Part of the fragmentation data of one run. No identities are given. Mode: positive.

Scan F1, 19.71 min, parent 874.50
104.106   47
184.075   24
487.286   52
503.249   59
504.256   23
505.267   18
524.354   23
546.352   809
547.353   279
548.358   76
562.327   999
563.325   267
564.331   99
565.340   35
772.178   22
798.479   24
806.544   32
850.560   35
851.453   25
851.610   25
853.618   20
854.528   38
854.612   55
856.361   33
856.536   35
863.037   20
864.641   43
865.641   32
866.133   27
868.491   33
869.570   44
872.550   44

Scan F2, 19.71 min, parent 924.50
104.110   15
503.257   63
504.255   21
524.369   46
525.375   23
546.351   80
547.361   29
562.330   999
563.332   339
564.332   167
565.338   26
627.530   16
636.270   19
902.059   15
902.533   11
904.036   28
905.027   11
906.262   12
906.532   12
910.575   19
911.398   16
911.582   11
913.535   20
914.058   11
916.603   19
917.592   13
918.018   41
918.628   11
919.587   11
920.023   18
922.039   15

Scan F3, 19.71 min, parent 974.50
104.108   19
482.315   25
503.256   73
504.251   15
524.374   112
525.377   59
546.352   211
547.346   34
548.382   16
560.526   27
562.328   999
563.331   425
564.330   153
621.286   17
741.538   18
953.699   41
955.516   41
957.361   17
958.130   17
959.559   16
960.003   19
960.506   24
960.615   17
960.987   17
961.499   21
961.591   28
962.437   17
962.984   21
963.622   14
964.676   23
966.567   45
968.940   14

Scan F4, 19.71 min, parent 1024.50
104.104   16
184.071   35
503.251   33
506.356   52
507.364   20
523.338   13
524.369   999
525.372   487
526.372   97
538.386   19
546.345   109
547.344   26
562.325   460
563.326   143
564.325   57
565.314   15
566.341   11
627.467   87
628.465   35
1002.864   13
1005.686   94
1006.514   12
1006.686   67
1007.664   19
1016.876   13
1017.493   11
1019.672   11
1019.716   18
1020.669   13
1022.409   12

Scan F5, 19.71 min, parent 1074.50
104.108   16
487.291   13
503.255   26
524.374   29
525.381   15
526.374   22
539.389   15
546.354   145
547.354   60
562.328   616
563.332   230
564.332   79
565.331   24
627.472   12
1048.726   12
1049.756   38
1050.745   305
1051.743   90
1052.737   15
1052.791   13
1058.721   18
1058.958   16
1059.219   20
1059.723   20
1059.874   19
1060.233   34
1063.876   13
1065.612   21
1066.137   11
1068.688   34
1069.251   11
1069.719   999
1070.219   12
1070.722   653
1071.716   239
1072.727   59

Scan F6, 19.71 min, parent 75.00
50.013   25
51.021   14
53.001   129
53.037   39
54.008   11
55.052   54
57.037   17
59.048   999
60.051   117
61.029   72
64.001   18
65.037   22
69.044   135
70.066   16

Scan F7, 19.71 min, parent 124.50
51.023   74
53.040   60
55.054   84
56.052   70
57.057   75
58.066   705
59.049   722
59.074   360
61.031   92
65.039   595
66.042   77
70.065   160
72.081   154
73.065   146
77.038   186
78.039   72
80.027   55
80.048   92
81.071   185
86.094   57
91.055   187
92.051   133
93.038   94
93.055   100
100.078   82
100.117   51
105.068   58
106.065   85
107.053   75
109.080   85
110.063   76
117.062   67
118.086   999
120.083   51
121.029   336
122.099   183

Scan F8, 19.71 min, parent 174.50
57.068   91
73.062   92
77.039   90
79.054   64
93.066   127
102.091   145
103.055   73
107.049   81
115.053   141
117.071   71
121.028   106
123.127   73
128.062   71
132.105   61
133.063   155
134.064   69
135.044   240
137.084   77
142.994   75
143.074   92
147.093   106
149.023   560
150.028   129
152.070   63
155.106   112
158.099   141
158.154   999
159.073   62
159.159   114
161.102   102
162.115   122
163.038   119
164.130   123
167.076   96
170.099   97
171.149   121

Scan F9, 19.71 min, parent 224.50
57.068   76
69.069   91
73.063   84
77.038   165
91.053   78
93.070   88
95.084   95
111.115   69
119.082   81
121.028   141
123.119   67
129.066   93
133.100   91
145.099   115
147.113   71
149.022   999
150.025   71
155.071   95
158.028   79
159.065   137
161.097   92
165.052   74
173.081   82
177.052   103
177.126   147
187.107   72
189.065   66
205.158   669
206.163   152
207.159   76
211.160   83
214.088   88
217.106   102
218.160   63
219.174   132
220.182   211

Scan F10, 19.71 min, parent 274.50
57.069   62
58.065   19
60.080   31
71.084   20
72.080   13
74.095   91
81.069   17
85.100   12
93.032   10
95.085   20
104.105   10
109.100   11
121.027   53
149.021   999
150.026   165
151.028   13
161.096   11
185.119   13
199.131   15
201.042   19
205.084   118
206.089   19
235.162   12
247.233   12
256.296   63
258.109   15
259.209   11
266.237   13
270.282   22
270.315   15
271.289   11

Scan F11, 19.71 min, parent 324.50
81.069   274
91.055   340
95.085   210
105.070   246
107.048   335
119.084   480
129.069   237
131.085   613
133.100   400
135.118   194
145.101   219
147.081   332
149.059   378
157.100   183
181.087   999
183.113   284
186.223   361
211.148   268
215.179   301
217.193   234
237.150   557
247.171   193
263.238   253
277.221   183
281.247   798
282.253   258
283.267   353
295.238   269
299.259   297
300.353   857
304.303   313
307.262   224
310.241   194
313.259   425
317.119   274
317.215   218

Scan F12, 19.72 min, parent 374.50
119.087   220
129.019   198
129.055   250
133.090   206
147.117   195
149.024   999
163.078   281
177.110   219
195.130   185
221.149   176
227.131   159
233.157   183
259.158   221
279.159   238
299.166   365
331.271   873
332.279   175
333.280   259
341.093   254
344.234   169
349.304   257
354.252   198
355.074   181
355.118   293
355.259   225
356.346   206
358.373   173
359.208   243
361.215   174
363.310   304
365.151   271
368.315   255
371.109   353
371.258   942
371.323   230
372.263   292

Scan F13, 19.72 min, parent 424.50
85.028   144
135.117   121
147.072   266
149.025   254
171.141   156
185.117   297
239.241   282
271.085   119
271.152   119
298.350   162
309.235   127
343.018   116
367.290   159
369.251   150
371.304   311
377.287   121
383.290   377
384.283   142
395.294   134
397.307   145
400.343   146
401.285   999
402.292   261
406.268   168
407.278   126
407.340   168
409.221   221
409.330   167
410.202   158
411.220   147
413.301   264
414.363   499
415.361   380
416.239   211
417.332   148
418.210   254

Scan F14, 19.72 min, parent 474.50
73.047   52
112.895   47
147.066   73
184.074   95
207.034   67
221.085   101
281.048   57
295.102   43
310.319   81
324.985   43
341.022   192
341.308   999
342.020   59
342.310   216
343.012   59
369.121   54
399.324   205
400.335   76
421.276   96
429.093   155
430.095   58
431.083   44
441.326   42
445.122   152
446.124   92
447.116   44
451.354   61
452.367   170
453.328   40
453.375   40
456.349   59
457.255   77
459.163   68
464.313   346
465.317   97
466.329   75

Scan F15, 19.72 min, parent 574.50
86.095   31
104.105   183
105.110   16
184.074   55
503.253   599
504.255   208
505.253   110
506.262   22
506.361   16
524.371   215
525.374   68
526.371   14
550.387   23
551.390   11
560.546   18
561.304   36
562.324   999
563.329   645
564.328   385
565.329   115
566.332   21
567.326   38
568.324   12

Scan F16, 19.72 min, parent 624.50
104.108   81
133.087   31
184.075   34
221.086   65
281.053   36
298.349   37
355.072   166
356.072   79
357.072   42
400.988   43
487.277   104
488.286   45
503.257   141
504.271   41
524.365   51
546.355   322
547.355   118
548.358   36
562.331   999
563.333   415
564.331   135
604.306   47
605.338   30
610.190   227
611.193   147
611.361   317
612.190   104
612.365   107
613.190   51
613.359   40
614.349   47
617.421   120
618.437   48
620.283   210
621.289   73
622.292   68

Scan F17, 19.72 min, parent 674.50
104.106   44
184.072   173
291.226   48
341.019   86
342.017   47
355.070   64
356.068   48
429.084   146
430.087   45
431.087   40
487.281   87
503.249   174
504.258   83
524.370   134
525.375   74
546.349   287
547.356   73
562.326   999
563.327   275
564.331   110
565.327   84
654.434   37
655.380   746
656.383   391
657.224   61
657.384   105
657.446   37
659.407   51
661.453   138
662.417   39
663.268   64
663.434   117
664.492   49
670.451   37
671.312   66
671.450   46

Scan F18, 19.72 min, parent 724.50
104.108   25
184.074   916
185.079   57
503.257   81
524.382   42
546.357   48
562.331   541
563.331   224
564.332   77
565.347   37
682.470   72
683.465   33
700.418   49
701.407   69
701.558   32
702.412   38
702.554   33
703.579   999
704.233   37
704.583   538
705.502   41
705.585   143
706.575   53
708.475   26
709.462   45
710.201   54
711.533   39
712.186   71
714.199   28
714.300   36
718.543   31
719.574   35
722.514   256

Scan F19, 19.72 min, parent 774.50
184.073   976
185.074   95
503.248   109
504.253   39
524.376   65
546.353   163
547.365   42
562.329   709
563.328   228
564.333   69
620.288   38
694.210   62
750.493   37
754.175   45
756.197   49
756.555   317
757.443   38
757.553   244
758.224   91
758.565   355
759.227   89
759.577   130
760.218   85
760.585   999
761.233   41
761.590   506
762.596   170
766.537   184
767.552   80
768.155   68
768.580   204
769.579   96
770.157   96
770.584   74
772.142   48
772.584   83

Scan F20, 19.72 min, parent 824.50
184.074   429
298.350   57
487.279   35
503.253   141
524.376   46
546.355   554
547.359   152
548.369   39
562.333   977
563.335   286
564.332   139
785.445   35
801.574   40
802.562   62
805.482   35
805.576   48
806.576   999
807.578   563
808.571   251
809.585   77
810.602   448
811.612   239
812.641   148
816.608   41
818.509   100
819.520   62
820.516   130
820.648   37
821.514   40
821.702   42
822.546   131
822.722   37

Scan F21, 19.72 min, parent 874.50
104.107   28
487.284   41
488.289   22
503.255   81
505.255   19
524.374   270
525.383   72
546.357   865
547.360   340
548.354   59
549.367   14
560.535   14
562.332   999
563.338   329
564.331   171
565.330   34
620.289   14
623.510   16
712.185   14
806.539   14
850.643   23
854.584   42
855.578   17
856.409   15
856.569   20
857.550   21
858.074   19
858.522   18
859.514   15
860.024   15
862.549   20
864.611   19
865.625   18
866.563   14
868.483   15
868.592   14

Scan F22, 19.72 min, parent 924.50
104.108   12
503.258   41
504.257   16
505.255   10
524.367   66
525.376   19
546.353   85
547.364   23
560.526   11
562.331   999
563.334   381
564.330   158
565.321   19
627.540   18
636.256   13
902.035   10
906.294   11
906.566   12
907.280   17
908.651   23
910.596   17
911.562   14
916.027   19
918.023   19
922.009   15

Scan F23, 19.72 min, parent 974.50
104.105   49
298.348   16
487.271   48
503.253   162
504.257   39
505.268   22
506.272   30
506.358   15
524.366   91
525.358   29
546.354   251
547.352   76
548.356   21
561.304   12
562.325   999
563.331   273
564.330   156
565.316   36
566.348   12
919.993   20
952.778   15
953.705   15
955.448   15
958.562   20
960.457   15
960.566   20
962.011   51
963.457   20
964.027   20
964.413   36
964.583   31
965.044   21
966.532   31
966.668   21
968.992   15
972.555   21

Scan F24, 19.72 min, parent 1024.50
104.107   14
184.073   28
503.247   28
506.359   64
524.370   999
525.372   384
526.377   70
527.373   16
538.384   18
546.351   119
547.355   43
562.326   569
563.325   189
564.326   67
565.330   20
627.464   75
628.466   29
1002.006   17
1004.662   17
1005.673   67
1006.513   23
1006.681   55
1007.519   15
1007.703   29
1008.546   15
1011.478   17
1011.937   15
1014.670   14
1016.515   14
1017.633   12
1017.944   18
1018.655   20
1019.687   29
1019.949   17
1020.714   17

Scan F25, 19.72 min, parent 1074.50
487.278   16
503.263   36
505.244   15
524.373   55
525.370   19
526.382   16
546.361   187
547.359   75
548.360   15
562.331   712
563.335   303
564.331   108
565.351   18
741.509   16
918.039   15
1047.730   25
1048.744   14
1049.759   37
1050.747   302
1051.254   16
1051.747   73
1053.737   19
1053.860   16
1058.689   16
1059.221   27
1061.756   16
1062.315   16
1065.658   15
1066.613   15
1068.422   14
1068.701   60
1069.722   999
1070.199   20
1070.721   622
1071.731   219
1072.731   67

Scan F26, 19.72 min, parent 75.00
50.014   19
51.021   12
53.000   107
53.038   57
55.054   31
56.050   41
57.055   10
58.029   22
58.062   10
59.049   999
60.047   80
60.082   40
61.026   35
61.040   21
63.999   16
65.036   16
69.045   57
70.065   17
72.038   12
72.080   76

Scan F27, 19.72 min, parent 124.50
55.055   77
58.065   307
59.050   616
59.073   198
60.051   125
61.031   59
62.931   98
65.039   349
66.041   78
70.064   67
71.051   55
72.081   133
73.064   222
77.038   79
79.054   67
80.050   93
81.029   51
84.081   51
88.078   79
91.054   104
92.053   54
93.034   68
100.078   113
106.069   58
107.083   39
108.081   113
109.082   39
114.093   50
116.075   56
117.064   40
118.088   999
119.036   73
119.089   141
121.029   265
122.057   83
122.094   234

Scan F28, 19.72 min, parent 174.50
57.069   94
65.037   84
67.054   136
77.036   88
89.060   113
93.066   116
95.082   89
102.088   194
105.069   102
107.048   194
112.893   93
114.891   85
117.058   95
118.084   190
121.026   128
121.098   119
128.059   94
131.086   114
132.079   95
133.061   115
135.043   232
135.104   140
145.068   110
146.060   91
149.021   728
150.029   138
152.142   134
156.080   124
158.152   999
159.070   96
159.155   84
161.095   84
162.114   222
163.036   149
169.118   86
170.093   380

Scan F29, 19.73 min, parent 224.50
69.069   70
73.062   79
91.052   80
93.067   76
95.083   110
115.054   78
121.029   87
129.069   98
131.083   114
133.098   96
141.000   97
145.100   101
149.021   999
150.026   87
155.072   101
157.092   78
158.025   79
159.063   212
160.069   69
165.059   87
173.080   103
175.150   76
177.059   164
177.128   87
181.089   70
195.138   69
203.062   75
205.158   405
206.161   187
207.163   166
214.089   96
217.107   170
219.173   116
220.179   171
222.106   90
222.189   70

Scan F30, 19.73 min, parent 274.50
57.070   50
58.065   16
60.081   32
71.085   19
72.082   18
74.097   74
95.086   10
121.029   31
149.023   999
150.027   100
151.028   14
201.052   15
205.086   55
221.117   12
256.297   32
261.232   14
270.280   14

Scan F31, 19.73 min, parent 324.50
67.053   243
81.069   288
91.054   431
93.069   206
95.085   303
105.070   373
107.049   443
117.071   221
119.087   708
121.102   237
129.069   220
131.087   623
133.102   597
145.101   390
147.080   417
149.060   296
157.104   212
181.086   791
183.117   265
186.223   625
203.180   237
211.150   269
215.178   376
217.199   237
237.150   411
261.185   211
281.248   666
282.247   210
283.264   371
295.230   430
300.355   999
301.146   224
304.303   506
305.301   205
313.256   495
317.119   417

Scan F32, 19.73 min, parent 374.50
129.058   366
133.100   255
145.103   164
147.069   140
149.024   713
163.076   246
167.037   140
195.129   142
199.927   144
219.137   139
259.163   175
279.166   140
299.163   164
317.256   149
319.312   161
331.265   999
332.272   289
333.266   160
349.297   235
352.324   137
353.263   151
355.112   185
356.090   198
357.070   158
358.374   212
359.324   171
360.280   132
361.220   146
363.219   193
368.311   202
369.246   222
369.302   241
371.113   135
371.256   661
371.322   175
372.266   162

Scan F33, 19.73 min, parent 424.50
85.028   241
112.893   201
147.073   187
149.021   225
171.137   186
182.079   192
185.123   194
221.086   247
239.152   192
239.236   201
297.084   184
298.347   184
324.320   192
325.275   255
341.018   219
342.033   196
369.305   181
383.278   280
384.299   185
395.307   247
397.293   365
400.261   189
400.341   297
401.287   999
401.339   202
403.333   179
406.274   215
407.286   190
409.207   562
410.275   215
411.339   217
413.304   252
414.357   833
415.260   241
418.291   193
421.312   193

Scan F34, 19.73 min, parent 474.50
147.065   113
184.074   132
207.032   78
221.080   100
281.051   89
310.312   95
311.304   57
341.020   206
341.304   999
342.013   117
342.309   259
343.019   79
369.118   118
370.121   62
399.326   200
400.333   56
421.273   146
429.079   337
430.091   110
431.080   94
441.317   61
443.126   68
445.121   274
446.125   146
447.124   110
452.371   200
453.374   71
455.330   69
457.263   65
458.349   90
459.169   62
462.149   56
463.308   87
464.310   467
465.318   179
466.322   88

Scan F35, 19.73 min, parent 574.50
86.097   38
104.107   235
105.111   19
184.073   43
459.225   10
503.254   634
504.259   248
505.255   141
506.254   24
524.375   115
525.373   32
550.387   24
550.635   11
551.389   14
552.408   15
560.541   22
561.308   43
562.328   999
563.332   649
564.329   451
565.333   134
566.330   26
567.331   43
568.337   11

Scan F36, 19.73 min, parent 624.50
104.107   63
133.086   34
221.086   55
267.004   33
281.055   39
291.236   48
298.354   39
355.072   151
356.078   46
357.073   35
487.284   179
488.287   35
503.257   155
504.261   47
524.372   58
546.355   410
547.362   122
562.330   999
563.334   354
564.331   160
565.336   40
604.318   70
610.191   243
611.186   204
611.360   345
612.194   103
612.356   146
613.197   49
613.361   53
614.353   49
617.428   154
618.419   53
619.431   53
620.289   186
621.291   69
622.285   66

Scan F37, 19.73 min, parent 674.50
104.105   56
184.071   298
291.228   67
341.021   82
355.066   100
429.085   145
430.096   56
487.277   66
503.245   167
504.259   110
524.375   161
525.383   50
546.350   340
547.354   68
562.326   977
563.331   356
564.324   141
600.466   54
653.442   69
654.436   80
655.384   999
656.386   365
657.385   170
658.473   88
661.439   193
662.435   77
663.274   51
663.430   160
664.384   52
665.402   72
665.450   88
670.469   77
672.491   62

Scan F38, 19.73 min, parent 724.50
184.072   840
185.075   47
503.251   93
504.255   22
524.374   43
542.484   25
546.357   49
562.327   517
563.328   214
564.325   72
636.260   25
682.463   78
683.473   37
700.414   53
701.414   33
701.573   41
702.553   37
703.574   999
704.242   25
704.578   551
705.468   47
705.584   142
706.551   49
706.597   32
707.513   24
708.483   50
709.443   26
710.191   64
710.429   30
712.189   53
712.492   24
714.207   24
717.589   36
719.555   29
722.499   197

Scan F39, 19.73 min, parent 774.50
184.073   931
185.074   71
503.254   56
546.354   116
547.359   36
562.328   551
563.329   163
564.328   67
636.259   34
739.476   37
752.525   41
754.526   56
755.557   36
756.550   352
757.554   170
758.220   81
758.568   260
759.578   117
760.216   34
760.586   999
761.231   32
761.585   412
762.589   139
766.541   135
767.544   100
768.159   49
768.578   120
769.588   77
770.152   53
770.602   49
772.146   33
772.548   96

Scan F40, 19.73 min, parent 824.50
184.075   402
185.078   37
298.351   32
487.282   55
503.260   88
546.356   324
547.361   98
548.381   36
562.331   737
563.336   202
564.331   105
802.539   37
803.520   47
804.562   93
805.581   84
806.218   36
806.572   999
807.577   610
808.585   289
809.587   59
810.599   539
811.605   259
812.617   131
813.606   71
814.558   34
818.403   34
818.529   104
819.512   38
820.528   148
820.603   56
821.569   71
821.712   57
822.542   117
822.702   54

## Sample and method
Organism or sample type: Homo sapiens
Mass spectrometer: TripleTOF 5600+
Study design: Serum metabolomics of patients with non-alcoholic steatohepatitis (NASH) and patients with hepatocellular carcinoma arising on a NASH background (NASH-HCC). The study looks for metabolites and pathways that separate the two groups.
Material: serum
Method: SWATH positive mode
Clinical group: NASH without carcinoma
Title: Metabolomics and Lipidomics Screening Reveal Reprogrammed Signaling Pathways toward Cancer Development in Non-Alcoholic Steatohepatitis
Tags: NASH, HCC, Cancer, Metabolomics
